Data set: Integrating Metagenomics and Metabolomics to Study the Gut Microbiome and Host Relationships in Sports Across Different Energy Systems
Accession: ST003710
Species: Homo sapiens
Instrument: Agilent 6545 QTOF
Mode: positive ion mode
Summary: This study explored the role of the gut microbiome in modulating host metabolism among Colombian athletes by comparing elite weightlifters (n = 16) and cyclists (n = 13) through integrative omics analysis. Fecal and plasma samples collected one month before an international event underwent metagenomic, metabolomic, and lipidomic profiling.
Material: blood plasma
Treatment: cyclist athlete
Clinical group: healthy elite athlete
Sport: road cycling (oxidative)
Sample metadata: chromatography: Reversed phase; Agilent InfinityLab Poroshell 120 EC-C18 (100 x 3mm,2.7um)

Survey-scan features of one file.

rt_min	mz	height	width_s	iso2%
17.24	922.472	2.1e3	9	-
17.24	894.670	2.0e3	36	-
17.24	1081.308	1.9e3	17	-
17.24	753.591	1.8e3	16	-
17.25	727.627	4.1e3	58	-
17.25	498.401	3.9e3	105	-
17.25	630.480	3.9e3	124	-
17.25	907.495	3.7e3	44	-
17.25	435.347	3.4e3	18	-
17.25	1060.288	2.7e3	36	-
17.25	59.050	2.5e3	11	-
17.25	910.517	2.4e3	22	-
17.25	809.712	2.2e3	9	-
17.25	800.673	2.1e3	7	-
17.25	297.243	2.0e3	15	-
17.25	809.742	1.9e3	21	-
17.27	860.507	5.0e3	115	-
17.27	896.453	4.5e3	29	-
17.27	964.768	3.4e3	59	-
17.27	769.720	2.6e3	11	-
17.27	1060.255	2.3e3	8	-
17.27	890.498	2.2e3	17	-
17.27	878.472	2.0e3	12	-
17.27	719.580	1.8e3	28	-
17.27	800.577	1.8e3	8	-
17.27	682.297	1.7e3	5	-
17.29	309.280	3.8e3	60	-
17.29	822.618	3.4e3	8	-
17.29	538.540	3.1e3	22	-
17.29	949.471	2.9e3	78	-
17.29	714.214	2.5e3	8	-
17.29	1046.764	2.1e3	18	-
17.29	415.037	1.9e3	8	-
17.30	564.471	3.3e3	22	-
17.30	721.584	2.7e3	26	-
17.30	573.450	2.7e3	30	-
17.30	102.091	2.1e3	14	-
17.30	719.538	2.0e3	24	-
17.30	930.490	1.9e3	9	-
17.30	829.609	1.8e3	10	-
17.30	447.346	1.8e3	7	-
17.32	854.622	3.4e3	17	-
17.32	774.546	3.0e3	12	-
17.32	854.656	3.0e3	17	-
17.32	876.801	2.2e3	38	-
17.32	699.598	2.2e3	28	-
17.32	336.326	2.2e3	19	-
17.32	256.300	2.0e3	8	-
17.32	675.510	1.8e3	16	-
17.32	601.477	1.5e3	7	-
17.34	821.588	3.3e3	10	-
17.34	924.354	3.1e3	73	-
17.34	561.488	2.7e3	54	-
17.34	953.709	2.5e3	25	-
17.34	587.455	2.3e3	22	-
17.34	755.607	2.0e3	7	-
17.34	688.187	1.8e3	6	-
17.35	121.040	7.0e3	5	-
17.35	279.160	5.9e3	4	-
17.35	93.034	5.2e3	4	-
17.35	551.469	2.2e3	6	-
17.35	823.640	1.9e3	16	-
17.35	910.347	1.6e3	21	-
17.35	898.611	1.6e3	15	-
17.37	533.449	2.0e3	14	-
17.37	410.347	1.7e3	9	-
17.37	982.722	1.7e3	20	-
17.39	807.633	7.3e3	18	-
17.39	516.424	4.3e3	12	-
17.39	674.532	3.3e3	27	-
17.39	549.411	3.0e3	9	-
17.39	965.772	2.7e3	39	-
17.39	909.344	2.5e3	30	-
17.39	298.380	2.4e3	32	-
17.39	717.596	1.6e3	5	-
17.40	1059.290	5.7e3	56	-
17.40	371.316	5.2e3	5	-
17.40	101.060	5.2e3	4	-
17.40	111.044	4.2e3	4	-
17.40	664.626	2.7e3	18	-
17.40	355.286	2.4e3	7	-
17.40	393.321	2.0e3	10	-
17.40	849.775	2.0e3	5	-
17.40	733.588	1.9e3	9	-
17.40	580.503	1.7e3	11	-
17.42	883.497	5.5e3	45	-
17.42	929.263	2.2e3	17	-
17.42	863.789	2.0e3	8	-
17.42	880.716	1.6e3	8	-
17.44	906.492	6.5e3	47	-
17.44	601.528	2.8e3	10	-
17.44	532.440	2.8e3	18	-
17.44	758.225	2.5e3	26	-
17.44	790.688	1.8e3	20	-
17.45	312.326	5.8e3	6	-
17.45	864.487	3.9e3	33	-
17.45	547.548	3.1e3	41	-
17.45	898.465	2.6e3	21	-
17.45	922.463	2.3e3	10	-
17.45	866.498	2.1e3	30	-
